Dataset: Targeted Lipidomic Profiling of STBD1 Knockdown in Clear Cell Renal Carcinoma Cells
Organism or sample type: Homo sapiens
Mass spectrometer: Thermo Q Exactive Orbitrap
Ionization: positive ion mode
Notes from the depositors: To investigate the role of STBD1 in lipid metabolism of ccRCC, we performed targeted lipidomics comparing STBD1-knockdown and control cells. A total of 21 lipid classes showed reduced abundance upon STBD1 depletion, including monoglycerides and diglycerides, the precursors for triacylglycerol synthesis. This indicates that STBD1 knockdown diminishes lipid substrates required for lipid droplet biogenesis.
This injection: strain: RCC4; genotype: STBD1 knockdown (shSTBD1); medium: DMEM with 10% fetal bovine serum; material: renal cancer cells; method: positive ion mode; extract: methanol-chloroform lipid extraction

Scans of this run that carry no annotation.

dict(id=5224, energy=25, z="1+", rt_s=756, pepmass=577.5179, ms2=[(81.071,3),(230.122,2),(292.213,2),(577.517,100)])

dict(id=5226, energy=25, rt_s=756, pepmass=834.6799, ms2=[(91.058,4),(184.073,13),(239.096,4),(285.011,3),(299.063,4),(300.063,3),(355.073,7),(356.072,3),(357.067,3),(834.680,100)])

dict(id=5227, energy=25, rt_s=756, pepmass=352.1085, ms2=[(102.128,100),(133.101,4),(228.931,4)])

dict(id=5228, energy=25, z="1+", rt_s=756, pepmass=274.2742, ms2=[(108.044,2),(274.274,100)])

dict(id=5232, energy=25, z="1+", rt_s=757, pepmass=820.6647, ms2=[(97.871,1),(110.964,1),(184.074,7),(389.022,1),(472.887,1),(541.254,1),(787.866,1),(802.774,1),(807.257,1),(820.664,100)])

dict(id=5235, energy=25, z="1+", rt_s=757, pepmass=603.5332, ms2=[(81.071,1),(104.871,1),(135.118,1),(252.269,1),(454.135,1),(507.057,1),(603.533,100)])

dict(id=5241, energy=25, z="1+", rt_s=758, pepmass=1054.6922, ms2=[(996.732,100)])

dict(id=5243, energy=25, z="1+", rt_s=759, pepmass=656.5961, ms2=[(97.481,4),(656.596,100)])

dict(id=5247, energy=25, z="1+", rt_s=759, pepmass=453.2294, ms2=[(86.297,3),(97.480,11),(99.733,3),(102.128,100),(108.396,3),(200.489,3),(228.341,3),(266.301,4),(437.011,3)])

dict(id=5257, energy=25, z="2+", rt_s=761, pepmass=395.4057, ms2=[(97.483,6),(337.850,8),(358.364,3),(386.892,97),(387.394,22),(395.406,100),(522.596,5),(732.742,6)])

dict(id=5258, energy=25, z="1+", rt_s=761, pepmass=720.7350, ms2=[(102.128,100),(184.074,13),(619.612,4)])

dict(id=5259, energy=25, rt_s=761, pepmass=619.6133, ms2=[(313.274,8),(619.615,100)])

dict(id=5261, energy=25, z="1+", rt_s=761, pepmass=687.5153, ms2=[(90.977,13),(619.528,100)])

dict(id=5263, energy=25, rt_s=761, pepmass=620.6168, ms2=[(620.531,100),(620.618,9)])

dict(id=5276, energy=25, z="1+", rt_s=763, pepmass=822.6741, ms2=[(86.097,4),(184.074,100),(822.677,6)])

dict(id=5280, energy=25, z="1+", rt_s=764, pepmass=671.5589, ms2=[(229.790,2),(284.854,1),(336.079,1),(339.290,2),(361.274,2),(367.322,2),(671.557,100)])

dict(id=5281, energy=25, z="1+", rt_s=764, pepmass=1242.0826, ms2=[(619.529,41),(645.543,100)])

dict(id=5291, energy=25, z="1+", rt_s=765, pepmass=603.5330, ms2=[(77.024,2),(118.010,2),(359.408,2),(384.852,2),(409.778,2),(479.161,2),(573.179,2),(603.533,100)])

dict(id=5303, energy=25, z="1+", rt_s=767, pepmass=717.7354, ms2=[(84.081,4),(125.108,100),(522.599,7),(534.593,3),(593.635,100),(674.689,8),(717.733,21)])

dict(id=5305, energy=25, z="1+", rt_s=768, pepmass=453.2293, ms2=[(102.128,100),(282.600,3)])

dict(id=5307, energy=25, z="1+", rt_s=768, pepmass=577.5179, ms2=[(81.071,6),(102.129,6),(351.437,4),(577.518,100)])

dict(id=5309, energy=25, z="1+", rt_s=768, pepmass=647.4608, ms2=[(126.103,2),(147.117,2),(161.867,1),(189.164,1),(291.114,1),(347.178,7),(385.229,2),(441.292,11),(591.396,3),(647.455,100)])

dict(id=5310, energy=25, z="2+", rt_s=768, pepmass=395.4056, ms2=[(97.483,9),(337.850,9),(386.892,100),(387.394,30),(395.406,98),(522.597,4),(732.744,4)])

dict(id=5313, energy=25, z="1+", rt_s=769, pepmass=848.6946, ms2=[(86.097,3),(184.074,44),(663.634,2),(848.696,100)])

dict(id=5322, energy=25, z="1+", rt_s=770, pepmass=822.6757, ms2=[(86.097,4),(184.074,100),(822.680,44)])

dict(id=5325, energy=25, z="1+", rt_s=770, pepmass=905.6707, ms2=[(86.097,21),(146.982,16),(184.074,12),(359.029,4),(648.974,4),(654.616,82),(778.609,100),(788.962,4),(837.683,82)])

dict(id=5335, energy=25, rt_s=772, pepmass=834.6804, ms2=[(91.058,1),(184.074,2),(299.061,1),(340.712,1),(355.070,2),(356.070,1),(357.069,1),(467.754,1),(747.493,2),(834.680,100)])

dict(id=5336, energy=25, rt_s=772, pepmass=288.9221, ms2=[(76.711,5),(90.977,100),(97.478,8),(97.485,17),(219.211,5),(220.934,39)])

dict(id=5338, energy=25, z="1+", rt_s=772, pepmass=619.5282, ms2=[(85.102,15),(103.096,7),(220.910,8),(343.809,8),(494.834,9),(503.072,8),(619.524,100)])

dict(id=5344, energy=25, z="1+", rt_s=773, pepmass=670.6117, ms2=[(670.377,1),(670.611,100)])

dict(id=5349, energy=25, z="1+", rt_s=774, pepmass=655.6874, ms2=[(91.055,6),(296.332,32),(360.363,29),(386.378,100),(386.429,5),(498.775,3),(535.181,4),(548.616,4),(632.305,3),(655.694,60)])

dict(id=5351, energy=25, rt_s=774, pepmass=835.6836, ms2=[(85.958,2),(125.108,3),(146.982,3),(184.073,3),(321.826,2),(472.355,2),(579.020,5),(652.600,3),(776.603,2),(835.683,100)])

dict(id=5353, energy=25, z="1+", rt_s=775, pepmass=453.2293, ms2=[(97.483,12),(102.128,100)])

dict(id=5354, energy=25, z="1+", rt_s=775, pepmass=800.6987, ms2=[(184.074,46),(266.285,12),(284.294,16),(302.307,5),(354.373,9),(498.323,7),(532.400,3),(602.628,5),(620.635,100),(638.647,21)])

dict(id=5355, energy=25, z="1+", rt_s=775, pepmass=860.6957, ms2=[(184.074,2),(215.179,2),(680.634,1),(860.695,100)])

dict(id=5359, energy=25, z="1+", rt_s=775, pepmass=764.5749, ms2=[(102.128,100)])

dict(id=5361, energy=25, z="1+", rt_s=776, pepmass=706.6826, ms2=[(86.109,14),(118.954,14),(184.073,100),(195.221,14),(278.771,11),(421.135,13),(487.832,13)])

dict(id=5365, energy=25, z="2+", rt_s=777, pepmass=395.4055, ms2=[(97.484,4),(337.849,7),(386.892,98),(387.394,25),(395.406,100),(522.595,4),(732.742,4)])

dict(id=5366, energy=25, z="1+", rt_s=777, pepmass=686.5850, ms2=[(80.889,8),(106.026,11),(411.306,11),(435.938,9),(461.934,8),(465.218,10),(686.584,100)])

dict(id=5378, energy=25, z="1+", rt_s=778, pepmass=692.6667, ms2=[(184.074,4),(252.269,10),(264.269,100),(280.263,3),(282.280,18),(612.607,8),(630.619,29)])

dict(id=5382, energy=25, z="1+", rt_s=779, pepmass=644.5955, ms2=[(644.376,1),(644.596,100),(644.820,1)])

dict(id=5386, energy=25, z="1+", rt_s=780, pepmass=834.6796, ms2=[(834.351,1),(834.418,1),(834.680,100),(834.936,1),(835.010,1)])

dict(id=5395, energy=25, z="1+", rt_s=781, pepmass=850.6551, ms2=[(95.086,1),(120.967,9),(164.009,21),(184.074,8),(259.097,1),(441.239,2),(687.630,6),(709.610,12),(807.588,6),(850.653,100)])

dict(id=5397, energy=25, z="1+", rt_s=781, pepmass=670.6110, ms2=[(167.657,1),(670.612,100)])

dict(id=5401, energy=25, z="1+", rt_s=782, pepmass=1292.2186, ms2=[(644.596,57),(670.612,100)])

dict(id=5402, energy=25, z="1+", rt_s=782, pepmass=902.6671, ms2=[(165.001,5),(834.680,100),(856.652,3)])

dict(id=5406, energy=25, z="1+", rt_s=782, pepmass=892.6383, ms2=[(86.097,5),(146.982,13),(184.074,5),(709.611,9),(833.604,6),(834.680,100)])

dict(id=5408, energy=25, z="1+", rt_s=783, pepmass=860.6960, ms2=[(78.977,1),(173.874,1),(184.074,10),(219.050,1),(475.042,1),(712.962,1),(860.692,100)])

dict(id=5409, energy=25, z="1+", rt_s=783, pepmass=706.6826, ms2=[(147.938,6),(184.074,100),(202.149,9),(230.160,9),(422.329,11),(634.478,8)])

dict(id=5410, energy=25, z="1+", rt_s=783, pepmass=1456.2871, ms2=[(92.743,6),(834.680,100)])

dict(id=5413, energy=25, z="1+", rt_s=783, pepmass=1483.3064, ms2=[(834.522,4),(834.680,89),(835.684,100),(861.682,4)])

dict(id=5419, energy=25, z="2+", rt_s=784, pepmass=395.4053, ms2=[(97.480,4),(337.850,11),(358.363,3),(386.892,96),(387.394,27),(395.406,100),(522.599,3),(732.750,6)])

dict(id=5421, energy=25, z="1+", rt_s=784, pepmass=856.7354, ms2=[(184.074,6),(252.269,8),(264.269,100),(282.280,10),(614.624,11),(616.638,3),(632.634,23),(794.688,18)])

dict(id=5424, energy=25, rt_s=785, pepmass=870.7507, ms2=[(86.097,4),(184.074,100)])

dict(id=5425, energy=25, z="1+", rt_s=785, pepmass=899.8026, ms2=[(88.113,100),(111.907,4),(184.074,16),(185.078,9),(255.062,5),(264.269,44),(632.631,12)])

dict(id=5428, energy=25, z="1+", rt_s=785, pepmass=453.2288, ms2=[(97.484,5),(102.128,100),(116.436,3),(117.500,4),(226.417,3)])

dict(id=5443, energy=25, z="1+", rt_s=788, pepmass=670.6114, ms2=[(670.378,1),(670.611,100),(670.849,1)])

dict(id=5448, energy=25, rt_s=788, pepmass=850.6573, ms2=[(120.967,22),(146.982,7),(164.008,45),(184.074,21),(203.863,6),(236.029,6),(687.628,16),(709.612,29),(807.573,9),(850.648,100)])

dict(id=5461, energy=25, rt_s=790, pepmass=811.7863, ms2=[(105.082,1),(184.074,5),(482.051,2),(579.032,5),(682.610,1),(727.074,2),(811.786,100)])

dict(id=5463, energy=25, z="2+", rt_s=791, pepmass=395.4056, ms2=[(337.849,8),(386.892,97),(387.395,23),(395.406,100),(522.598,4),(732.742,5)])

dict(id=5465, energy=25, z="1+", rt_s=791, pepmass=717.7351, ms2=[(125.108,99),(522.596,7),(552.233,3),(593.635,100),(674.688,12),(717.731,20)])

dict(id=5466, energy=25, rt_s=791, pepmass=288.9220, ms2=[(90.977,100),(97.483,7),(112.434,4),(220.935,38)])

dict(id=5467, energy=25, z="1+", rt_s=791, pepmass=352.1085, ms2=[(102.128,100),(233.793,3),(293.251,3)])

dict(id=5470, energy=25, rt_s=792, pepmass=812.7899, ms2=[(184.073,10),(207.999,6),(252.268,4),(264.269,44),(282.281,5),(300.101,2),(484.784,3),(632.635,8),(794.685,2),(812.789,100)])

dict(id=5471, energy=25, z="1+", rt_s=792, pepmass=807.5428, ms2=[(246.274,3),(363.268,3),(569.611,3),(775.578,3),(807.542,100)])

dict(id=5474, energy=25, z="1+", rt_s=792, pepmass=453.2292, ms2=[(102.128,100)])

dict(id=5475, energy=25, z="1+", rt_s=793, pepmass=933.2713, ms2=[(87.033,85),(121.948,89),(151.957,75),(293.895,93),(312.906,93),(326.918,92),(506.568,85),(909.965,100),(929.761,89)])

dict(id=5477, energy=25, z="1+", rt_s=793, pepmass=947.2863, ms2=[(86.098,27),(151.152,21),(184.074,100),(184.093,19),(740.777,25)])

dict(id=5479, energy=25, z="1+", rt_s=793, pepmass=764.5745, ms2=[(102.128,100)])

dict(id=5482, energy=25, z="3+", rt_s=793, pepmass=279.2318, ms2=[(80.949,75),(81.071,18),(95.086,9),(97.482,45),(121.101,11),(135.117,13),(149.024,17),(243.212,12),(261.221,23),(279.232,100)])

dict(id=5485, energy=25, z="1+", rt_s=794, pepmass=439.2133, ms2=[(88.113,43),(102.128,100),(333.019,4)])

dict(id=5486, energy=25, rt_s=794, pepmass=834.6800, ms2=[(109.102,1),(133.002,1),(184.074,2),(241.171,2),(535.437,6),(645.583,2),(650.373,1),(738.594,1),(747.491,4),(834.680,100)])

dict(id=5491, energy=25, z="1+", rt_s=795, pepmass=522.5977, ms2=[(178.019,1),(227.762,1),(522.598,100)])

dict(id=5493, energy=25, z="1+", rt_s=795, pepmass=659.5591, ms2=[(89.060,7),(133.086,10),(162.958,7),(380.815,6),(565.581,6),(582.366,6),(659.558,100)])

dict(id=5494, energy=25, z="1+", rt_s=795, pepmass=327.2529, ms2=[(81.071,59),(83.086,60),(89.060,47),(127.112,74),(133.086,44),(144.071,28),(169.941,29),(327.253,100)])

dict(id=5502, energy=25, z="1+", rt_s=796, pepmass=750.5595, ms2=[(88.113,100),(184.074,6),(467.050,5),(484.402,5)])

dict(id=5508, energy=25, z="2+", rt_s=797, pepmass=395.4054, ms2=[(337.850,10),(358.363,4),(386.892,92),(387.394,22),(395.406,100),(522.596,4),(732.743,7)])

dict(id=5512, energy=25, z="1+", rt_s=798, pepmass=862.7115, ms2=[(95.850,1),(95.857,6),(184.074,2),(862.711,100)])

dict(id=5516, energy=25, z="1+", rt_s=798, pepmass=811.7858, ms2=[(184.074,4),(307.138,2),(333.011,1),(452.732,1),(579.069,3),(723.718,1),(735.985,2),(811.785,100)])

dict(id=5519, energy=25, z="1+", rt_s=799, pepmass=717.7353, ms2=[(84.082,5),(125.108,89),(522.597,6),(593.635,100),(674.688,7),(717.740,15)])

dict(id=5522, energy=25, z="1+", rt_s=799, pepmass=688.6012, ms2=[(133.086,33),(152.029,28),(193.892,26),(194.101,28),(274.326,26),(311.853,30),(364.441,26),(415.211,36),(688.609,100)])

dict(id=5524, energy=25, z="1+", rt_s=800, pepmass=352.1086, ms2=[(102.128,100),(307.077,6),(323.377,5)])

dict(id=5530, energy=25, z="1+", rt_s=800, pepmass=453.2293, ms2=[(97.483,12),(102.128,100)])

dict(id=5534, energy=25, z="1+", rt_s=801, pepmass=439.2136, ms2=[(88.113,42),(89.060,6),(97.479,18),(97.486,14),(102.128,100),(102.531,8),(107.476,6),(108.526,6),(151.610,6),(188.632,6)])

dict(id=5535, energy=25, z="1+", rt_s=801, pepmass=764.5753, ms2=[(102.128,100)])

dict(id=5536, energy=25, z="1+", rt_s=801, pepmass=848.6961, ms2=[(81.908,1),(182.992,1),(184.073,7),(226.976,1),(450.049,1),(505.672,1),(848.696,100)])

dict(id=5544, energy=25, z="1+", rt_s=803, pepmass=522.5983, ms2=[(184.995,1),(321.932,2),(522.598,100)])

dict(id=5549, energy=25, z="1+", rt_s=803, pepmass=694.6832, ms2=[(81.056,27),(228.263,29),(274.098,27),(284.294,50),(310.065,28),(345.992,29),(579.024,59),(579.103,67),(632.634,100),(667.293,30)])

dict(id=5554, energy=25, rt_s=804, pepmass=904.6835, ms2=[(92.966,6),(165.001,4),(184.073,9),(836.539,4),(836.695,100),(858.660,5)])

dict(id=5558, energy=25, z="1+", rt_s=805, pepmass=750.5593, ms2=[(88.113,100),(184.074,5),(283.000,4)])

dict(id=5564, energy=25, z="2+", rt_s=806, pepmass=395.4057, ms2=[(97.480,5),(123.092,3),(337.851,8),(358.364,4),(386.892,100),(387.394,30),(395.406,100),(522.596,4),(732.750,5)])

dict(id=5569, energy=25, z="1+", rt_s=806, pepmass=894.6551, ms2=[(92.966,5),(184.074,7),(265.272,3),(836.696,100),(886.228,3)])

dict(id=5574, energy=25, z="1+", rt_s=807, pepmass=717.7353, ms2=[(84.081,3),(89.061,3),(103.039,3),(125.108,100),(127.123,3),(184.075,3),(522.596,6),(593.635,97),(674.688,9),(717.739,10)])

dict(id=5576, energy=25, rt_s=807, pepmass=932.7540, ms2=[(123.863,1),(238.984,1),(306.200,1),(932.754,100)])

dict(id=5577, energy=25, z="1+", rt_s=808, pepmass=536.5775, ms2=[(83.980,5),(85.102,7),(144.057,6),(244.793,5),(256.263,92),(274.783,5),(282.315,5),(284.295,100),(299.063,5),(536.577,53)])

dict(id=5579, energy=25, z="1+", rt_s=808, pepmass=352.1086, ms2=[(97.484,13),(102.128,100),(145.401,3),(148.697,3)])

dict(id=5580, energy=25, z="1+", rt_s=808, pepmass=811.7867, ms2=[(136.073,1),(146.982,1),(184.074,2),(228.225,1),(239.043,1),(811.785,100)])

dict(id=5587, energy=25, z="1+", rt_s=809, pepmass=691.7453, ms2=[(170.154,37),(522.598,27),(691.744,100)])

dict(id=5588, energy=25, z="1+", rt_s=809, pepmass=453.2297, ms2=[(102.128,100)])

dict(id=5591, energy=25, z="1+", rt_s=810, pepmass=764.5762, ms2=[(102.128,100)])
